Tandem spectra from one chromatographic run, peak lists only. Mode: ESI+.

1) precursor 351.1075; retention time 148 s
strong (>30%): 210.2397 211.1024 333.3575
medium (5-30%): 163.1962 171.0485 172.0894 192.1473 193.2209 218.1081 245.0966 279.1205 291.3408 305.3671 308.2416

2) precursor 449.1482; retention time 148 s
strong (>30%): 337.0238 393.0864
medium (5-30%): 260.9926 449.1438

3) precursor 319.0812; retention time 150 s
strong (>30%): 237.2515 261.2933 301.2545 302.1932
medium (5-30%): 114.1172 123.0404 137.1387 172.9827 234.2786 258.9851 272.2662 277.3014 281.7013 287.2549

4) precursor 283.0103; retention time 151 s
strong (>30%): 89.0289 132.9950 177.0184
medium (5-30%): 195.1475 209.0734 221.0448 239.1895 265.1036

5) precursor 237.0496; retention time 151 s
strong (>30%): 103.9980 204.9268 219.0628
medium (5-30%): 118.9986 123.0587
weak (<5%): 137.9543 159.0909 177.0629 218.1487

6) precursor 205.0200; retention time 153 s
strong (>30%): 188.0399
medium (5-30%): 104.1310 145.0366 149.0276 173.1718
weak (<5%): 159.1969 172.0351

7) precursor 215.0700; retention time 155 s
strong (>30%): 118.9733
medium (5-30%): 71.0685 83.0757 96.9452 101.0668 165.0003 197.0776
weak (<5%): 136.9272

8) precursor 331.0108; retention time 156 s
strong (>30%): 186.0580 331.0103
medium (5-30%): 145.1043 237.0501
weak (<5%): 187.0603 258.0976 267.0604

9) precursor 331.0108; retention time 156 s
strong (>30%): 248.9344 298.9693
medium (5-30%): 185.9936 203.0870 207.1477 231.0357 253.0444 271.0920 284.9610 313.1146
weak (<5%): 186.9763

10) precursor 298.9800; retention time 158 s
strong (>30%): 211.0671 217.1342 224.9520 267.0866 281.1922
medium (5-30%): 123.0241 135.0498 138.9866 175.1489 196.8687 199.1309 243.0058 255.0378 263.1618

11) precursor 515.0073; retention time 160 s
strong (>30%): 104.9921 186.9953 268.9985

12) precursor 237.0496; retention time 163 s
strong (>30%): 205.1404 219.2363
medium (5-30%): 104.1215 119.0216 135.1145 159.0839 160.0911 163.2088 164.1309 177.1570 178.9898 193.2466 209.2399
weak (<5%): 113.0621

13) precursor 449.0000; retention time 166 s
strong (>30%): 120.9662 186.9954 202.9693
medium (5-30%): 104.9920 128.9536 144.9849 203.1742 226.9880 268.9987 284.9724 285.1768 367.1805 393.0866
weak (<5%): 328.8322

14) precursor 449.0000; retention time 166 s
strong (>30%): 284.9281 366.9958 390.9469 393.0244
medium (5-30%): 269.0519 404.9575

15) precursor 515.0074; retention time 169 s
strong (>30%): 104.9921 186.9953 268.9985
weak (<5%): 268.9151

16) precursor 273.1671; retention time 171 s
strong (>30%): 227.2267 255.1451 256.1013
medium (5-30%): 133.0578 139.0126 145.0237 189.0070 191.1040 199.0484 213.0515 214.9611 231.1523 241.0926 243.3058

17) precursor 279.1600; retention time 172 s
strong (>30%): 204.9980
medium (5-30%): 148.9516 261.1034

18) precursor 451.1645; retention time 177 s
strong (>30%): 395.0195
medium (5-30%): 387.1155 433.0950

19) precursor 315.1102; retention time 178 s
strong (>30%): 255.0910 283.1328
medium (5-30%): 84.9456 153.0134 164.9204 187.1288 254.1786 256.1625 269.1032 287.1620 297.1098 298.0979
weak (<5%): 296.3173

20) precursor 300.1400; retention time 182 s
strong (>30%): 282.1449 283.1600
medium (5-30%): 167.9538 200.1776 202.1417 203.2018 241.0902 254.1539
weak (<5%): 93.1141 225.0855 239.1538 257.2975 268.1562 274.0927

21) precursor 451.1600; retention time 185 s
strong (>30%): 331.1304 377.0915 387.1934 395.1017 433.1542 451.1647
medium (5-30%): 165.0312 175.0155 231.0782 321.0288 339.0394 369.1827
weak (<5%): 313.1199

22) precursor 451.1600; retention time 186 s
strong (>30%): 387.1265 395.0276 433.0553
weak (<5%): 331.0648

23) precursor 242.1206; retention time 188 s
strong (>30%): 200.1649 224.1612 225.1389
medium (5-30%): 72.0112 98.0634 106.1292 123.1158 182.1115 183.1176 184.0460 185.9916 196.1131 207.0041 210.2454

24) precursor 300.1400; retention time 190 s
strong (>30%): 99.0051 241.1115 282.0495 283.0979
medium (5-30%): 165.0006 181.0522 214.1078 215.1530 223.0640 254.1646 255.0981 265.1772 268.1275 284.0457

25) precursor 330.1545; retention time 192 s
strong (>30%): 207.0949
medium (5-30%): 145.1629 186.0607 269.2229 270.1845 272.2242 297.9482 311.3133 312.1862 313.2255
weak (<5%): 245.0340 283.2461 294.2939

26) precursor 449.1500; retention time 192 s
strong (>30%): 328.8337 337.0234 393.0863
medium (5-30%): 260.9930 409.7871 430.7795

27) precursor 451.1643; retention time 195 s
strong (>30%): 387.0969 395.0310 433.0771
weak (<5%): 331.0543

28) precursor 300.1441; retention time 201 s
strong (>30%): 282.1374 283.1844
medium (5-30%): 114.0801 145.9408 159.1741 160.0301 168.0539 210.9250 216.2363 241.1761 254.2397 256.2883 258.1279 264.1743

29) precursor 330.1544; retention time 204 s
strong (>30%): 185.9956 207.0904 270.1298 312.1758
medium (5-30%): 85.0364 145.0622 230.0453 244.9540 268.2842 269.2289 271.1898 272.2496 284.2054 313.2380

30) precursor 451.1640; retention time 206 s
strong (>30%): 387.0674 394.9724 433.0334
weak (<5%): 331.0440

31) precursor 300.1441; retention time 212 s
strong (>30%): 282.2888 283.1843
medium (5-30%): 123.1471 165.2143 167.9973 212.1211 223.0962 229.0902 234.0675 240.1770 241.0688 259.0466 269.9906 272.2872

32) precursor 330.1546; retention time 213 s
strong (>30%): 207.1267 271.1655
medium (5-30%): 85.0822 186.0701 284.1334 312.3044 313.2481 330.1538

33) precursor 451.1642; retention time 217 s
strong (>30%): 387.0919 395.0155 433.0654
weak (<5%): 331.0539

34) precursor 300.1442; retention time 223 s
strong (>30%): 282.2151 283.1778
medium (5-30%): 122.0564 122.8460 165.0100 167.9690 169.1089 171.1029 222.2106 240.0553 254.1077 264.3323 265.2291 298.2814

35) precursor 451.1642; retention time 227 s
strong (>30%): 387.1537 395.0984 433.1494
weak (<5%): 331.1471

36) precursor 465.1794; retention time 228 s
strong (>30%): 387.1537 409.0542 433.0997
medium (5-30%): 447.2906
weak (<5%): 331.1094

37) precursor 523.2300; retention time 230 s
strong (>30%): 362.8417 442.8089 460.8187 465.1791
medium (5-30%): 118.9453 122.1619 188.7926 267.9394 268.9676 350.6516 380.8524 393.9154 405.9160 433.1544

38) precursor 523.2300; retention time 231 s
strong (>30%): 465.2482 505.3886
medium (5-30%): 263.0015 335.2758 403.2915 425.0954 463.3048 477.5580 487.2294 491.2641 504.5246 506.2883 514.5203 521.1384

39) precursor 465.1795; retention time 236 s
strong (>30%): 387.1587 409.1105 433.1724
weak (<5%): 331.1259

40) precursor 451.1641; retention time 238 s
strong (>30%): 387.1126 395.0388 433.0884
weak (<5%): 331.1321

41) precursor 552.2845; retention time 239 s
strong (>30%): 465.1018
medium (5-30%): 327.1503 494.2117 533.4122 534.3702
weak (<5%): 454.0135

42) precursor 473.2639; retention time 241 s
strong (>30%): 409.1727 417.0615 437.3513 455.2912
medium (5-30%): 357.2867 371.1178 377.3195 410.2298 413.4099 415.0285 419.2254 427.2487 441.1139 454.3116

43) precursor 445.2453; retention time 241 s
strong (>30%): 445.2436
medium (5-30%): 145.1041 208.2185 256.9876 284.8684 300.1451 325.6968 341.6745 343.1310 364.8386 365.8896 381.3491 409.3099 427.3210

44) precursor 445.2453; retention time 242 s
strong (>30%): 409.3745 427.1487 429.0542
medium (5-30%): 333.1470 343.1612 347.0695 385.0204 387.2770 391.3504 399.3287 408.7466 417.3321 428.1971 436.7576

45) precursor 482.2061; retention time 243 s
strong (>30%): 339.2505 402.8295 482.2053
medium (5-30%): 90.0505 103.0487 130.9199 183.0977 226.2040 293.2772 314.7748 446.8283

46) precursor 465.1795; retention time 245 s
strong (>30%): 387.1229 409.0678 433.0946
weak (<5%): 331.0796

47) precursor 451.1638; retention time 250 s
strong (>30%): 387.1981 395.0796 433.1366
weak (<5%): 331.1283

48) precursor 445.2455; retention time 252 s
strong (>30%): 427.3597 428.9159
medium (5-30%): 165.0720 215.1894 319.2363 385.4270 387.2065 391.3045 392.4356 409.3651 413.3784 426.2847 429.8061 436.8458

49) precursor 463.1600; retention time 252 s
strong (>30%): 407.1021 463.1644
medium (5-30%): 275.0080 351.0393

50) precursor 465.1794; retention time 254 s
strong (>30%): 387.1267 409.0616 433.0864
weak (<5%): 331.0964

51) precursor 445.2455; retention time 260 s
strong (>30%): 341.2033 387.0354 427.2568 429.1018
medium (5-30%): 245.2715 257.1107 298.2583 307.1728 347.1323 369.2482 403.4247 409.1752 417.3590 436.8420

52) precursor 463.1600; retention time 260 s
strong (>30%): 407.1021
medium (5-30%): 275.0080 351.0395 463.1646

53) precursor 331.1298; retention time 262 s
strong (>30%): 174.9392 231.0130 275.0285
medium (5-30%): 82.9952 180.9469 226.9902

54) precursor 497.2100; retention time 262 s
strong (>30%): 197.0574 245.0938 301.1562 401.2088
medium (5-30%): 97.0046 167.0467 189.0312 241.0626 314.1236 370.1859 419.2195 440.1317 441.1337 447.1696

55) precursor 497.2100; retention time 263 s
strong (>30%): 401.2120 419.1877 465.1423
medium (5-30%): 197.0110 439.1414 440.1242 441.1023 447.1335 466.1381 479.1708

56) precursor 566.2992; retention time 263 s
strong (>30%): 465.1289
medium (5-30%): 461.2666 466.2235 467.2901 493.3034 498.2725 507.2098 525.0448 530.0210 534.1737 547.7347 548.3899 549.2990
weak (<5%): 479.2232

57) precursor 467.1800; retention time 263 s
strong (>30%): 333.1361 389.1988 435.1596 467.1846
medium (5-30%): 117.0101 331.1306 332.1338 371.1880 378.0946 379.0975 387.1942 411.1213 434.1563
weak (<5%): 449.1711

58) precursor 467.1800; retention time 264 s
strong (>30%): 388.1597 389.1450 434.1155 435.0833
medium (5-30%): 387.1400 409.0781 410.0643 411.0543 433.2110
weak (<5%): 332.1280

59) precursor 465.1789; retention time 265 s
strong (>30%): 387.1282 433.0757
medium (5-30%): 409.0715
weak (<5%): 331.0648

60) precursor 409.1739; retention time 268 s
strong (>30%): 331.0999 377.0370
medium (5-30%): 353.0889 391.4387
weak (<5%): 245.0797 351.0295 352.0123

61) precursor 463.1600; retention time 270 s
strong (>30%): 407.1021
medium (5-30%): 275.0079 351.0394 463.1645

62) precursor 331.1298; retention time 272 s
strong (>30%): 174.9339 230.9844 274.9877
medium (5-30%): 83.0208 180.9818 227.0009
weak (<5%): 101.0708

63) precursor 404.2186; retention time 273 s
strong (>30%): 127.0578 190.1514 214.0914 273.9231 349.0583

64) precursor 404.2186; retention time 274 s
strong (>30%): 386.3796 387.2423
medium (5-30%): 247.0935 248.1923 301.2837 302.3124 307.0313 312.3898 327.2369 333.2924 348.0808 372.8870 385.3526 395.9895

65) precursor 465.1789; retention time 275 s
strong (>30%): 387.1812 409.1099 433.1265
weak (<5%): 331.1370

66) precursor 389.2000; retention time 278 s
strong (>30%): 332.1337 333.1357
medium (5-30%): 175.0153 277.0724 389.1985
weak (<5%): 176.0189

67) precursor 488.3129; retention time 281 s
strong (>30%): 102.1274
medium (5-30%): 376.1751 425.1396 443.1512

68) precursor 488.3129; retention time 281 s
strong (>30%): 102.0269 432.1779
medium (5-30%): 375.1435 376.1740 425.1101 431.1514 469.4216 470.2269 471.2514
weak (<5%): 416.4774 429.2826 453.2365

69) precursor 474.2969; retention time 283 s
strong (>30%): 387.1569
medium (5-30%): 439.3108 442.4383 455.4280 456.4494 457.3741 465.8709
weak (<5%): 377.0884 417.3889 419.3158 427.7107 437.4038

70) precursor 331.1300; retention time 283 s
strong (>30%): 174.9490 230.9987 274.9857
medium (5-30%): 83.0558 180.9633 226.9398
weak (<5%): 313.1901

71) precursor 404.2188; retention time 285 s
strong (>30%): 360.2017 386.4437 387.2394
medium (5-30%): 125.0864 231.2031 261.2788 262.3102 292.2642 293.2025 306.8953 345.1246 348.2261 361.3165 369.1683

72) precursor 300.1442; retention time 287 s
strong (>30%): 168.1911 200.0939 258.2425 282.2965 283.2762
medium (5-30%): 90.0803 106.1132 165.0273 241.1161 242.1234 243.2921 244.1287 254.2633 265.3113

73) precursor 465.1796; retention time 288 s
strong (>30%): 387.1632 433.1008
medium (5-30%): 409.0830 447.2705
weak (<5%): 331.1693

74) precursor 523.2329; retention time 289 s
strong (>30%): 465.0677
medium (5-30%): 347.1963 348.2761 385.1933 463.0919 486.4406 504.3299 505.3750
weak (<5%): 349.3631 424.8313 487.1754 514.5744

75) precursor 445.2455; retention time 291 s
strong (>30%): 427.3268 429.0424
medium (5-30%): 203.1551 220.8658 222.1671 239.1991 333.0909 357.0745 380.6991 385.4049 387.2241 409.3385 417.2175 428.3302

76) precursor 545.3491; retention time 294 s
strong (>30%): 423.3230 450.1542 485.2534 489.1835 527.2549
medium (5-30%): 221.0789 393.0783 394.2194 449.2094 487.1750 501.2434 509.1717 513.3953 528.1052

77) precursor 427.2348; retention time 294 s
strong (>30%): 328.8339
medium (5-30%): 226.8864 306.8509 427.2354

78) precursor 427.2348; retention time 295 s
strong (>30%): 269.1981 409.2085 410.3050
medium (5-30%): 110.9458 129.0010 287.1466 315.2427 328.8578 341.6796 367.2586 369.2831 381.2713 391.2706 418.7347

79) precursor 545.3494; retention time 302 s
strong (>30%): 393.1394 394.1038 449.2515 450.1716 489.1319 527.2168
medium (5-30%): 311.1355 367.4242 447.1567 471.2926 484.9745 485.6817 509.2327 528.5604

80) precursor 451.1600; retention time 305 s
strong (>30%): 331.1303 377.0914 387.1933 395.1014 433.1541 451.1641
medium (5-30%): 165.0312 175.0153 231.0781 313.1197 321.0289 339.0394 369.1826

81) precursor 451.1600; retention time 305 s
strong (>30%): 387.1379 395.0448 433.0717
medium (5-30%): 331.1223 394.1155

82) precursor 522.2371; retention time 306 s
strong (>30%): 449.0666 505.1374
medium (5-30%): 347.2742 348.2760 448.3989 466.1931 503.5942 504.4174
weak (<5%): 280.1211 462.2646 468.4207 485.4756 486.4579

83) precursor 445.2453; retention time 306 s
strong (>30%): 445.2431
medium (5-30%): 142.9496 145.1046 199.1881 202.9622 220.9718 284.8703 300.1442 341.0160 343.1310 364.8318 386.2162 427.3214 437.2802

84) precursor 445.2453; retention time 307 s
strong (>30%): 427.2753 429.0324
medium (5-30%): 315.2772 325.2664 333.1272 339.2274 343.2046 347.0913 385.2880 387.1979 389.1159 399.3466 409.2305 417.7111

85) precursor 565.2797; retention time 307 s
strong (>30%): 451.1644
medium (5-30%): 102.8588 192.9366 385.9226 387.1924 395.1011 433.1539 498.0938 509.2163
weak (<5%): 137.0058 168.1283

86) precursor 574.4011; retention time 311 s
strong (>30%): 555.4081 556.5159 565.6259
medium (5-30%): 277.0932 487.1317 488.4670 489.3797 498.0635 515.1490 516.2036 517.1962 539.3798 541.0922 557.2241

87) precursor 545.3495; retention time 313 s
strong (>30%): 480.9178 481.9976 489.1811 509.2420 526.5392 527.3943 528.2851 536.2026 536.8510
medium (5-30%): 357.1447 485.0780 486.2948 507.6948 510.1739

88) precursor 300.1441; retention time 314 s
strong (>30%): 282.1790 283.1074
medium (5-30%): 76.0597 116.0268 125.1213 167.9390 177.1633 181.1037 188.1950 244.1540 255.0371 264.1910 265.2217 272.2196

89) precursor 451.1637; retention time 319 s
strong (>30%): 394.9943
medium (5-30%): 387.0141 433.0957 442.6631

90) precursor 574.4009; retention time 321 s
strong (>30%): 487.1880 555.3531 556.3889 557.3172
medium (5-30%): 277.3342 399.4182 410.2578 431.2165 471.3718 488.2104 511.1084 542.2781 564.6818 565.7230

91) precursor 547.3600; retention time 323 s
strong (>30%): 487.2275 529.2694 530.2827
medium (5-30%): 284.9529 399.3168 427.2436 433.3824 448.8643 473.2222 484.5633 488.4458 489.3741 511.4875 538.4240

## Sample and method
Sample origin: Homo sapiens
MS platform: LTQ Velos ETD
Method: LC-MS/MS lipidomics, positive mode
Material: blood plasma
Clinical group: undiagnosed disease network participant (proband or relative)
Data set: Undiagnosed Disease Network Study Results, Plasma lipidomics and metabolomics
